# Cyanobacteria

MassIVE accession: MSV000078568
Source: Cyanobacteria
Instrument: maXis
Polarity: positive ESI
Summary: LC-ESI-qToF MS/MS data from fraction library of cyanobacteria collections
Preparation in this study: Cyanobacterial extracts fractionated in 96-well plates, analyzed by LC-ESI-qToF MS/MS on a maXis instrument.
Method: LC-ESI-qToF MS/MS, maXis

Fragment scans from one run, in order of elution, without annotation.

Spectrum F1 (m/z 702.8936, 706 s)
```text
158.963:393
226.952:716
228.132:97
252.877:110
261.013:99
294.938:120
362.930:302
401.227:106
430.911:999
431.918:127
498.902:188
499.936:108
544.118:112
565.322:137
566.892:150
568.859:103
570.324:103
591.389:279
592.394:131
634.873:192
700.404:241
701.384:141
```

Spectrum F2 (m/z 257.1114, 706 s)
```text
120.985:592
123.120:814
181.120:925
189.088:999
195.108:870
239.133:666
242.046:648
242.099:888
255.115:592
255.154:777
255.195:666
```

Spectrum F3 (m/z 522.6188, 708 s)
```text
158.964:274
184.889:225
185.894:247
225.112:263
252.876:247
265.962:274
268.310:225
270.280:269
270.316:999
271.317:368
280.126:242
298.342:225
386.102:291
417.353:258
455.310:285
483.364:280
485.789:296
487.775:280
516.167:225
519.555:291
520.798:236
520.843:302
```

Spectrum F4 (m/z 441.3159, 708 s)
```text
133.983:393
158.961:548
214.210:327
273.060:458
275.111:475
287.143:303
298.320:442
323.680:336
371.159:540
372.171:401
373.172:360
374.299:311
374.931:360
389.798:336
397.334:336
438.241:925
438.464:507
438.507:999
439.242:532
439.468:319
439.501:671
439.532:377
```

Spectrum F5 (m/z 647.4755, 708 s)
```text
138.102:215
158.962:662
216.927:232
226.953:869
254.296:198
270.250:207
271.124:202
294.940:316
379.913:228
418.268:190
421.183:198
479.264:181
480.262:190
513.255:181
515.905:274
535.323:999
536.327:569
578.951:186
631.281:186
644.451:228
645.367:198
645.480:363
```

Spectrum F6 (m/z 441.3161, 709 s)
```text
157.095:335
171.065:313
191.101:343
214.012:299
214.128:321
214.251:306
215.090:357
221.138:386
226.943:284
252.263:306
273.050:605
307.124:321
315.147:284
371.164:911
376.246:321
398.358:321
399.259:518
438.232:313
438.301:306
438.503:525
439.229:299
439.500:999
```

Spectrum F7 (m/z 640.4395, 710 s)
```text
123.104:388
136.116:436
159.966:357
167.104:436
181.045:357
225.053:349
247.134:412
253.069:436
262.913:388
265.965:523
283.262:571
310.285:365
311.289:412
311.320:444
427.210:388
439.160:404
569.307:999
571.296:396
606.892:357
637.329:388
637.671:444
638.579:365
```

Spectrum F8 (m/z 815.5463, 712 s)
```text
161.022:746
162.052:582
204.021:683
206.104:569
226.952:999
265.964:582
270.977:784
277.205:658
296.001:696
296.237:670
349.072:658
430.909:809
441.310:582
563.352:658
579.889:594
744.847:582
779.838:733
787.821:696
811.976:619
813.465:809
813.527:822
813.695:619
```

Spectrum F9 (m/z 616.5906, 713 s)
```text
108.079:310
129.992:177
133.086:229
158.964:192
226.950:568
242.929:173
252.895:195
293.170:170
345.006:173
362.934:229
393.168:188
430.249:184
447.895:295
453.516:188
479.373:195
481.263:321
531.694:181
612.937:221
613.334:999
613.605:195
614.345:361
614.534:181
```

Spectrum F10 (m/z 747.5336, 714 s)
```text
158.969:139
190.098:133
217.103:145
223.097:139
226.950:455
228.959:235
241.180:151
251.091:999
317.179:148
322.903:165
339.143:142
442.285:156
575.357:171
635.370:165
683.432:249
687.476:148
720.605:191
743.510:145
744.534:194
744.830:307
745.556:266
745.823:136
```

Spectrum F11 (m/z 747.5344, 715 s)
```text
122.097:269
200.954:462
205.087:483
226.952:596
228.959:263
233.081:349
251.093:999
317.179:440
351.108:381
389.040:285
447.901:269
462.280:274
575.356:371
616.562:494
688.500:354
743.505:274
744.529:494
744.602:295
744.829:478
745.536:274
745.612:322
745.833:865
```

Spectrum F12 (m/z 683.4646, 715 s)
```text
120.004:329
135.003:311
147.064:317
158.973:402
178.122:274
205.054:305
210.040:280
236.139:366
267.008:317
267.968:274
276.124:329
311.299:274
357.067:274
359.023:305
379.918:378
430.914:408
439.198:317
477.167:299
613.337:475
616.552:999
617.570:500
681.884:506
```

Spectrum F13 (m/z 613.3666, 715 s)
```text
108.082:999
176.099:830
243.951:847
254.290:847
269.305:762
300.058:745
327.212:779
352.811:796
386.181:745
394.887:999
417.699:897
441.311:711
447.124:880
487.235:796
492.250:728
515.241:864
524.825:711
536.205:796
574.555:711
581.132:779
596.720:813
611.432:796
```

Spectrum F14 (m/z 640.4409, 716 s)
```text
122.096:976
129.990:567
136.113:670
158.967:567
177.051:545
185.143:613
202.090:522
226.948:806
241.072:613
252.870:500
265.959:863
285.270:579
336.926:545
339.371:511
437.111:511
490.856:522
569.316:704
570.318:919
637.544:999
638.392:795
638.464:885
638.610:613
```

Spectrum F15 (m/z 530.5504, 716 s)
```text
122.095:289
158.965:180
201.867:206
226.953:999
249.106:184
258.899:167
297.801:228
305.159:180
325.023:175
349.202:237
363.163:254
370.092:188
393.231:206
395.226:197
456.249:193
459.272:184
498.899:175
507.267:188
527.295:293
527.442:171
528.281:167
528.552:337
```

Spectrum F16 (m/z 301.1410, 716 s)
```text
165.009:745
218.933:745
243.118:672
252.867:999
262.997:709
281.967:763
299.104:745
299.227:491
```

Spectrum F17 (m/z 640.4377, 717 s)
```text
115.107:500
122.855:460
137.118:449
221.114:449
226.949:469
227.958:769
243.951:460
264.267:530
283.259:589
301.739:510
311.292:929
320.886:569
331.154:449
336.933:469
366.913:480
401.932:999
404.914:519
444.938:530
474.163:490
506.954:449
569.318:709
637.857:460
```

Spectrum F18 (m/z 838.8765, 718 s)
```text
129.989:82
158.964:298
217.101:75
226.951:999
294.940:127
315.176:71
362.925:171
363.043:83
384.949:91
430.916:230
498.896:102
519.281:65
566.885:253
603.919:71
634.871:131
636.244:65
702.865:186
703.862:107
770.845:138
771.482:98
802.478:81
835.546:130
```

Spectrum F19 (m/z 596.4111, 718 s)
```text
135.008:221
158.964:435
226.952:377
236.238:734
254.254:323
254.283:470
264.269:579
265.271:532
283.280:210
320.338:221
321.340:225
430.914:633
492.554:268
494.565:218
525.288:323
538.590:257
553.459:221
558.564:311
564.353:225
576.569:999
577.575:630
594.651:408
```

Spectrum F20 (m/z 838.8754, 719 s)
```text
158.966:181
173.128:64
226.951:999
230.996:78
265.966:118
287.237:64
294.935:85
359.877:60
362.924:339
363.931:58
390.171:60
430.912:298
431.925:81
470.940:60
498.906:66
507.384:57
522.565:64
566.887:316
583.441:57
634.881:151
702.861:355
771.480:75
```

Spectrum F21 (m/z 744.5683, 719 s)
```text
123.122:309
158.966:387
177.093:292
205.128:354
223.103:348
226.949:887
233.082:589
251.091:999
252.093:404
283.272:309
463.227:297
469.926:337
515.324:466
517.266:331
566.889:331
575.360:606
635.376:309
687.483:774
741.502:342
742.488:404
742.598:415
742.805:320
```

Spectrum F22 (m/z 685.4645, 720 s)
```text
110.086:80
142.060:71
216.930:74
259.088:82
271.170:70
301.232:97
362.946:134
411.326:84
430.939:68
447.924:159
456.220:91
498.908:79
598.106:71
601.854:73
616.564:539
617.573:240
618.556:108
681.877:77
682.393:87
682.442:103
682.634:74
683.436:999
```

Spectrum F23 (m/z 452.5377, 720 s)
```text
128.118:924
142.131:735
149.028:735
171.068:924
184.890:754
253.086:698
282.951:811
318.240:792
327.042:698
367.158:660
384.969:679
413.278:999
415.291:886
419.242:981
420.257:981
434.449:886
449.365:679
450.205:698
450.289:754
```

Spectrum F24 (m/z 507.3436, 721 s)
```text
150.070:418
221.124:418
232.089:448
254.280:489
256.264:724
301.149:520
356.402:489
371.182:500
416.354:469
423.277:428
437.229:999
438.245:652
439.146:591
441.294:632
450.247:550
469.341:724
475.322:438
499.353:418
505.179:459
505.274:500
505.332:703
505.502:887
```

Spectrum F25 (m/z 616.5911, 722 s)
```text
123.082:180
158.970:184
212.043:180
226.956:330
227.184:210
243.945:176
280.023:171
284.812:223
309.112:236
311.928:171
409.175:189
419.780:184
480.979:197
506.924:167
539.376:167
571.326:206
579.335:206
584.385:227
611.338:189
613.342:999
613.551:364
614.344:643
```

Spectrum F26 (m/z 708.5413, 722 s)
```text
133.089:59
226.954:132
269.038:59
348.337:67
377.201:72
439.153:70
439.205:341
469.927:83
495.267:999
496.270:371
497.271:71
504.878:65
551.328:417
552.334:431
553.345:62
607.390:132
608.397:117
663.457:831
664.456:515
705.508:117
705.780:71
707.038:78
```

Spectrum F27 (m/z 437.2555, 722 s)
```text
150.024:463
165.025:500
170.972:548
184.900:487
209.037:463
253.133:524
265.962:438
277.124:634
300.965:816
300.990:524
302.113:451
305.053:645
350.145:548
369.300:500
371.157:341
374.264:755
388.849:438
434.289:999
435.225:438
435.288:329
435.404:524
```

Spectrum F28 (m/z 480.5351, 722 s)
```text
128.154:345
226.953:277
228.132:345
228.229:616
242.257:228
243.946:284
256.263:999
257.266:351
312.234:241
315.191:265
326.349:253
399.181:271
411.065:265
436.359:234
441.295:654
442.292:271
443.245:234
477.372:228
478.285:247
478.331:277
478.516:265
478.551:241
```

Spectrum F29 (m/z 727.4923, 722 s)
```text
226.952:41
685.438:999
686.441:496
687.440:168
688.445:32
```

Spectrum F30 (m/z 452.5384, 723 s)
```text
173.015:678
178.992:791
232.976:999
242.930:829
249.936:697
256.296:735
280.296:810
299.132:697
315.198:697
328.163:697
342.369:660
365.133:660
371.162:773
385.175:528
385.251:923
393.210:735
407.209:660
413.256:829
415.214:735
419.263:754
419.752:791
```
